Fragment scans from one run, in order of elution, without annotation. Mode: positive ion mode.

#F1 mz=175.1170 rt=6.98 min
92.048|21; 98.970|30; 103.877|18; 106.071|21; 110.960|21; 116.968|29; 119.059|63; 121.061|19; 130.937|20; 131.059|398; 132.068|999; 133.073|78; 134.960|19; 136.957|23; 145.076|125; 146.084|60; 159.093|25

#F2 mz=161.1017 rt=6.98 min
46.062|49; 66.032|92; 77.996|68; 79.113|55; 92.053|77; 98.978|93; 101.946|59; 107.051|81; 115.057|64; 117.064|86; 119.058|84; 119.076|114; 131.060|423; 132.068|999; 133.065|106; 133.085|66; 134.078|70; 145.078|242; 146.083|93; 146.856|42; 147.102|86; 149.113|84; 157.891|42

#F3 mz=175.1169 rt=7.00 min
49.016|19; 60.923|24; 92.047|20; 98.975|34; 104.050|23; 108.098|22; 115.050|18; 115.125|22; 119.060|65; 123.960|21; 125.876|25; 130.921|19; 131.061|444; 131.888|21; 131.996|19; 132.069|999; 133.073|149; 133.094|19; 137.058|20; 145.077|160; 146.081|45; 147.093|18; 159.093|47

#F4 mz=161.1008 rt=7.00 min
98.970|70; 99.982|87; 102.033|100; 107.057|79; 109.944|77; 119.062|115; 120.074|96; 124.892|83; 130.083|62; 131.063|267; 132.043|87; 132.068|999; 133.053|45; 133.074|119; 133.108|45; 134.071|75; 134.098|87; 138.999|83; 143.856|83; 145.018|71; 145.078|164; 146.081|164; 147.086|105

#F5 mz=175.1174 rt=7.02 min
46.969|14; 52.989|16; 75.970|15; 81.026|15; 92.051|35; 98.972|49; 119.060|48; 128.962|16; 130.087|18; 131.060|407; 131.986|17; 132.069|999; 132.150|18; 133.073|128; 144.114|14; 145.077|128; 146.083|43; 157.073|14; 158.100|24; 159.093|25; 159.117|16; 160.102|22; 167.006|14; 173.109|14

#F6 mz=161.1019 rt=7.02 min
54.962|106; 93.055|89; 98.972|96; 104.055|115; 116.931|75; 116.982|87; 117.068|66; 119.056|131; 123.003|120; 131.060|204; 132.068|999; 132.981|66; 133.072|415; 134.112|70; 136.000|129; 136.021|66; 136.044|141; 145.076|474; 146.083|169; 152.913|96; 159.102|75

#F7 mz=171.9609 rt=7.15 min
58.989|72; 75.009|61; 100.993|110; 104.048|86; 107.094|94; 110.057|70; 130.971|106; 131.060|350; 132.067|999; 133.071|82; 134.137|59; 144.083|86; 145.077|227; 146.082|84; 146.107|82; 147.094|70; 150.981|72; 159.079|98; 160.104|63; 161.113|74; 164.939|90; 165.023|66

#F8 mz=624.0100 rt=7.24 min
186.967|23; 228.970|22; 245.929|15; 247.936|29; 270.991|16; 284.938|14; 287.949|16; 288.925|16; 289.938|16; 290.937|14; 291.929|18; 291.954|20; 311.947|18; 325.214|14; 351.963|24; 352.024|21; 352.948|19; 353.947|19; 373.966|29; 391.988|16; 393.974|18; 413.981|15; 414.983|15; 415.968|40; 455.991|26; 457.980|16; 475.997|69; 477.989|88; 540.000|133; 541.013|45; 558.005|49; 586.651|16; 602.443|16; 622.030|999; 622.143|23; 622.458|15

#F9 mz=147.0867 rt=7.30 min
47.951|13; 92.050|24; 104.050|35; 119.061|114; 120.066|18; 131.060|446; 132.069|999; 133.071|98

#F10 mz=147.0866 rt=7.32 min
79.103|12; 80.973|11; 82.963|11; 91.042|11; 92.051|26; 95.003|12; 98.133|11; 104.047|63; 106.929|11; 119.062|81; 120.065|20; 123.010|11; 131.061|485; 132.069|999; 133.072|110; 145.076|18

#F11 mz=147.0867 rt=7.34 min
69.973|12; 92.928|10; 93.050|13; 93.945|12; 94.065|10; 95.967|11; 96.004|11; 104.049|31; 105.051|20; 106.004|10; 107.850|13; 119.060|129; 120.064|20; 131.062|364; 132.069|999; 133.071|67; 134.085|20; 145.077|16

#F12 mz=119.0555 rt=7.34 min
91.990|454; 92.047|999; 93.044|303; 100.953|273; 102.025|606

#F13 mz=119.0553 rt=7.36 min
45.000|654; 64.914|567; 65.892|629; 91.114|346; 92.051|999; 93.047|494; 107.073|543

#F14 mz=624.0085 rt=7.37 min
185.028|15; 204.975|27; 206.977|16; 229.916|15; 245.941|22; 245.984|15; 247.932|20; 250.930|15; 274.937|16; 287.942|25; 289.946|35; 308.940|16; 309.957|22; 311.941|17; 331.953|23; 351.969|18; 352.958|21; 391.985|16; 393.974|32; 395.957|21; 413.985|40; 415.978|21; 456.010|38; 457.983|26; 475.992|27; 477.984|54; 478.060|23; 540.006|113; 541.008|35; 542.014|23; 558.016|43; 559.017|20; 568.261|16; 621.315|16; 622.028|999; 622.399|15

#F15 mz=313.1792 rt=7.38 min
113.031|102; 145.079|112; 155.015|110; 157.132|104; 158.077|208; 159.094|145; 169.076|269; 169.154|116; 170.081|102; 172.100|108; 183.053|171; 183.090|124; 184.061|102; 185.061|118; 185.107|267; 186.114|197; 196.097|165; 197.075|269; 200.137|195; 201.139|578; 202.136|155; 209.966|128; 211.125|248; 211.980|120; 223.016|157; 224.106|108; 225.135|183; 226.159|153; 239.120|999; 240.119|114; 241.924|104; 250.892|114; 256.119|260; 265.795|116; 267.186|586; 295.181|431

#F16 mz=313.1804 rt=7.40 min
60.031|120; 69.918|120; 137.867|116; 158.085|187; 159.090|139; 169.080|352; 171.099|172; 182.086|160; 183.051|130; 185.106|257; 186.117|361; 187.126|265; 196.097|158; 197.072|601; 197.104|130; 198.076|170; 200.135|128; 201.137|325; 211.120|317; 212.128|193; 213.014|168; 213.070|251; 213.138|131; 221.107|162; 222.140|139; 223.012|135; 224.098|267; 225.140|609; 239.120|999; 240.123|236; 256.129|452; 257.130|189; 267.188|381; 269.194|178; 295.178|408; 296.186|153

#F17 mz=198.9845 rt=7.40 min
71.087|154; 83.089|126; 89.928|98; 93.870|184; 98.909|129; 98.975|999; 99.014|92; 99.067|77; 108.960|172; 116.977|203; 126.971|160; 128.960|80; 134.966|108; 142.054|120; 157.980|111; 159.976|92; 162.088|145; 169.066|163; 170.081|160; 172.071|111; 173.111|117; 174.974|157; 175.903|111; 181.055|86; 182.092|157; 184.088|126

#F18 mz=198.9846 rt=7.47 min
96.006|117; 98.975|999; 99.972|92; 116.047|81; 116.969|172; 116.996|112; 120.068|141; 122.096|86; 123.116|99; 128.981|86; 133.990|99; 134.959|88; 137.067|136; 140.014|86; 144.831|75; 145.030|97; 146.074|110; 148.046|92; 157.077|90; 158.975|101; 159.123|75; 159.969|88; 160.957|101; 165.024|97; 167.980|95; 169.069|108; 171.032|95; 173.106|97; 175.984|183; 176.036|84; 176.973|81; 180.120|77; 181.138|84; 193.020|97; 197.063|84

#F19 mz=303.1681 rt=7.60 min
86.103|146; 91.054|123; 104.986|134; 114.967|110; 118.999|213; 121.013|999; 122.020|244; 137.008|809; 138.005|110; 139.016|121; 149.013|110; 150.127|113; 153.006|308; 154.006|223; 155.021|265; 157.008|144; 158.003|110; 158.924|110; 171.012|267; 172.017|118; 173.017|149; 186.123|126; 203.093|259; 205.088|113; 210.990|121; 212.234|193; 213.802|134; 219.090|200; 221.110|218; 223.912|116; 228.913|146; 237.098|298; 240.917|131; 275.964|121; 284.874|123; 285.176|193

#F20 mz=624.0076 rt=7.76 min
103.871|16; 125.987|31; 168.013|18; 189.965|16; 206.923|22; 206.971|24; 208.961|16; 221.015|16; 225.212|18; 247.267|17; 274.942|18; 289.943|18; 320.693|20; 331.960|24; 332.940|28; 336.948|22; 351.962|21; 353.950|17; 393.971|18; 393.979|21; 395.958|19; 395.983|23; 399.753|17; 413.975|32; 434.966|19; 455.989|36; 475.999|45; 477.995|73; 478.975|23; 479.975|24; 540.005|134; 541.012|31; 557.801|19; 558.025|62; 618.652|17; 622.029|999

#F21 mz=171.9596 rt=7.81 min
50.902|55; 105.062|135; 119.056|98; 128.043|70; 129.048|96; 130.973|79; 131.059|302; 131.089|83; 132.070|999; 133.082|92; 134.066|92; 141.853|96; 143.073|120; 145.079|177; 146.083|162; 155.070|120; 157.075|131; 158.087|79; 159.090|94

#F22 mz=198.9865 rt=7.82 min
98.974|999; 99.982|108; 105.076|135; 116.969|106; 116.986|135; 118.969|100; 126.970|135; 128.047|82; 128.970|156; 132.073|103; 132.963|140; 134.958|119; 139.985|122; 140.004|79; 142.968|90; 144.952|135; 145.965|137; 149.057|127; 152.974|92; 154.904|119; 157.973|174; 158.972|74; 159.981|85; 160.984|122; 165.087|145; 167.076|87; 168.976|140; 170.073|103; 172.084|95; 174.987|77; 177.031|116; 182.086|71; 184.061|74; 184.115|82; 185.031|124; 197.116|108

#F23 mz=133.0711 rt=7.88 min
65.885|500; 70.944|283; 85.045|263; 86.953|289; 91.042|138; 92.050|999; 93.058|329; 96.070|263; 102.087|256; 106.060|302; 116.972|191; 118.056|559; 126.996|263; 131.059|776

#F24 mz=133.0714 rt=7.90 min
45.040|225; 46.039|235; 84.923|136; 91.044|178; 91.998|220; 92.048|999; 92.106|126; 92.913|235; 93.058|439; 108.042|220; 109.097|110; 116.057|235; 118.051|303; 131.061|649

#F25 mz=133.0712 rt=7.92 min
52.960|261; 60.973|255; 62.926|312; 88.072|272; 92.051|726; 93.057|329; 94.896|227; 106.071|261; 115.008|182; 116.965|250; 118.055|477; 119.033|221; 120.063|193; 130.862|148; 131.057|999

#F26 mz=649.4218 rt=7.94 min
133.096|773; 150.996|644; 159.072|660; 164.929|709; 185.150|725; 228.994|789; 232.895|757; 254.978|709; 263.986|644; 294.995|660; 341.203|580; 343.139|854; 348.927|918; 351.002|999; 357.158|612; 361.965|725; 363.189|725; 369.128|628; 388.314|612; 401.254|725; 416.123|822; 430.909|628; 442.913|725; 487.217|660; 504.097|677; 510.817|660; 511.055|741; 516.120|693; 539.857|757; 571.828|757; 579.194|644; 591.936|628; 630.959|838; 640.511|612; 647.445|644; 647.723|725

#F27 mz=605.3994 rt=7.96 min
112.931|896; 129.999|586; 133.016|655; 163.075|672; 167.089|896; 189.973|879; 207.123|947; 220.058|758; 227.072|827; 262.060|724; 262.982|758; 280.937|913; 295.135|999; 321.017|603; 327.772|603; 333.024|689; 338.222|620; 343.116|775; 346.901|792; 365.184|603; 368.193|620; 383.964|655; 416.192|637; 427.855|913; 458.881|844; 467.191|810; 473.055|879; 482.492|758; 486.168|672; 492.198|689; 497.759|930; 499.135|620; 518.196|672; 520.144|620; 543.189|810; 577.906|672

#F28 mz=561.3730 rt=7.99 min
129.978|651; 169.972|666; 187.003|575; 224.991|651; 237.013|575; 253.115|575; 257.107|621; 266.889|666; 267.909|666; 267.942|711; 282.296|605; 289.945|575; 304.990|605; 324.014|545; 338.944|999; 341.166|621; 342.883|560; 343.131|651; 349.072|727; 372.088|636; 374.932|666; 387.711|727; 423.420|545; 458.861|681; 462.129|590; 480.969|575; 493.116|560; 497.059|727; 499.016|681; 500.981|560; 512.107|817; 525.925|560; 539.986|560; 552.357|742; 552.895|605; 559.524|651

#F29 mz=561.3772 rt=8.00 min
113.838|963; 169.993|581; 170.084|618; 176.064|708; 217.848|708; 223.071|799; 240.902|963; 259.171|708; 262.074|563; 276.919|836; 279.114|999; 282.278|618; 290.948|926; 301.075|654; 308.836|581; 310.306|908; 311.132|963; 343.134|745; 371.107|636; 377.007|836; 378.897|890; 396.148|563; 408.107|618; 418.875|799; 432.020|799; 445.159|636; 448.324|817; 457.087|599; 463.161|599; 487.165|799; 492.111|581; 503.830|708; 520.186|745; 541.217|636; 543.236|672; 550.798|981

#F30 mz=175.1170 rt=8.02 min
56.024|24; 69.895|17; 78.983|23; 92.035|22; 92.100|16; 99.022|17; 105.044|18; 109.010|20; 109.999|18; 110.115|18; 112.864|19; 118.054|17; 119.061|50; 121.094|19; 131.061|290; 132.069|999; 133.072|112; 145.079|125; 146.086|67; 158.101|25; 159.090|20; 160.106|18; 173.111|17

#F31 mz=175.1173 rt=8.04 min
47.004|25; 72.931|30; 92.049|24; 98.970|62; 100.947|24; 104.069|27; 107.898|31; 119.060|66; 120.058|27; 121.094|28; 126.153|24; 129.042|27; 131.035|26; 131.061|391; 132.069|999; 133.074|74; 134.076|44; 139.001|29; 139.971|32; 140.926|28; 144.958|26; 145.075|231; 146.051|26; 146.080|48; 147.091|46; 158.103|26; 159.067|27; 159.089|49; 160.106|31; 161.118|34

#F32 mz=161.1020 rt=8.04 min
83.867|157; 98.972|179; 104.051|194; 119.068|187; 119.124|179; 120.066|234; 129.071|117; 131.063|216; 131.913|139; 132.068|999; 132.095|113; 133.074|293; 145.077|333; 146.090|476

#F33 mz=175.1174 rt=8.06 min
53.981|27; 56.988|22; 60.080|25; 62.997|24; 80.070|23; 92.053|22; 94.908|21; 98.971|27; 104.050|23; 106.059|22; 107.902|23; 116.968|34; 118.052|34; 119.062|116; 120.066|22; 125.979|22; 126.041|24; 127.122|22; 128.077|21; 129.843|29; 131.061|354; 131.888|24; 132.069|999; 133.070|74; 134.103|25; 145.078|151; 146.085|56; 159.094|67; 159.118|26; 160.120|23; 164.059|23; 173.104|44

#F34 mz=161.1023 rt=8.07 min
58.043|76; 76.109|86; 83.040|92; 92.051|86; 96.109|142; 98.961|80; 98.976|183; 103.050|68; 104.048|113; 116.978|84; 118.056|82; 119.056|62; 127.881|62; 131.068|82; 132.068|999; 133.068|121; 145.078|248; 145.870|47; 146.083|211; 147.103|113; 149.996|49

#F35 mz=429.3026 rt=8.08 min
87.987|583; 104.991|699; 105.994|600; 154.931|516; 161.083|849; 163.111|783; 164.998|516; 170.985|633; 180.980|766; 184.888|583; 184.996|999; 185.901|633; 186.996|800; 187.036|566; 241.093|550; 243.943|633; 244.882|533; 256.885|716; 262.988|949; 263.974|633; 263.996|516; 272.969|749; 280.978|933; 292.902|749; 298.933|533; 308.865|550; 310.082|683; 326.223|550; 328.937|766; 333.112|766; 341.126|800; 343.221|633; 359.217|733; 371.203|649; 423.237|566; 427.359|699

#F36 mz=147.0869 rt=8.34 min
54.070|16; 55.933|12; 57.918|11; 65.903|11; 79.906|13; 92.049|23; 94.981|12; 103.955|11; 104.050|53; 111.048|12; 118.051|12; 119.061|118; 120.061|19; 127.124|12; 131.061|573; 132.068|999; 133.072|91; 133.960|13

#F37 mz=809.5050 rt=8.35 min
132.065|137; 147.094|999; 162.050|141; 187.008|152; 203.003|149; 293.994|156; 343.133|163; 371.152|175; 373.216|141; 430.078|137; 435.888|149; 444.944|200; 446.876|156; 452.877|219; 456.405|137; 462.941|141; 481.116|141; 497.053|171; 515.912|197; 540.864|141; 563.049|137; 583.916|163; 600.115|130; 603.305|130; 605.882|130; 609.579|204; 616.175|149; 617.173|137; 630.808|145; 633.809|167; 657.205|189; 669.893|167; 701.062|182; 728.940|160; 731.859|152; 749.104|134

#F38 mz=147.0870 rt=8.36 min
48.006|14; 52.944|15; 92.052|16; 103.955|14; 118.059|16; 119.060|150; 120.064|13; 123.058|13; 124.024|16; 128.833|16; 129.116|13; 131.060|637; 131.878|13; 132.068|999; 133.070|112; 133.957|15; 134.085|15

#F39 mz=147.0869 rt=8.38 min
79.062|12; 92.050|19; 93.057|14; 104.049|45; 107.079|12; 119.060|131; 130.951|11; 131.060|456; 132.024|26; 132.069|999; 133.073|72; 133.963|16; 145.074|18

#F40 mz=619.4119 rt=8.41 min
143.999|251; 157.029|227; 185.954|270; 186.970|232; 190.980|236; 204.979|232; 224.994|232; 248.921|309; 248.977|217; 265.954|227; 287.949|270; 290.924|270; 291.929|236; 291.987|241; 311.996|236; 330.658|251; 331.947|459; 331.992|256; 351.950|261; 360.321|236; 369.965|251; 393.966|386; 415.982|507; 433.964|304; 475.988|290; 476.088|232; 477.979|893; 485.940|232; 506.927|241; 517.028|232; 533.885|256; 539.408|227; 540.009|999; 558.036|849; 560.015|246; 577.381|338

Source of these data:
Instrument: impact
Preparation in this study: Sea surface water extracted on C18 or carbon solid phase; aerosol collected as sea spray; injections of 5-20 uL; reversed-phase LC on Bruker maXis Impact QTOF.
Extract: aerosol headspace collection
Method: injection 10 uL
Material: sea spray aerosol
Data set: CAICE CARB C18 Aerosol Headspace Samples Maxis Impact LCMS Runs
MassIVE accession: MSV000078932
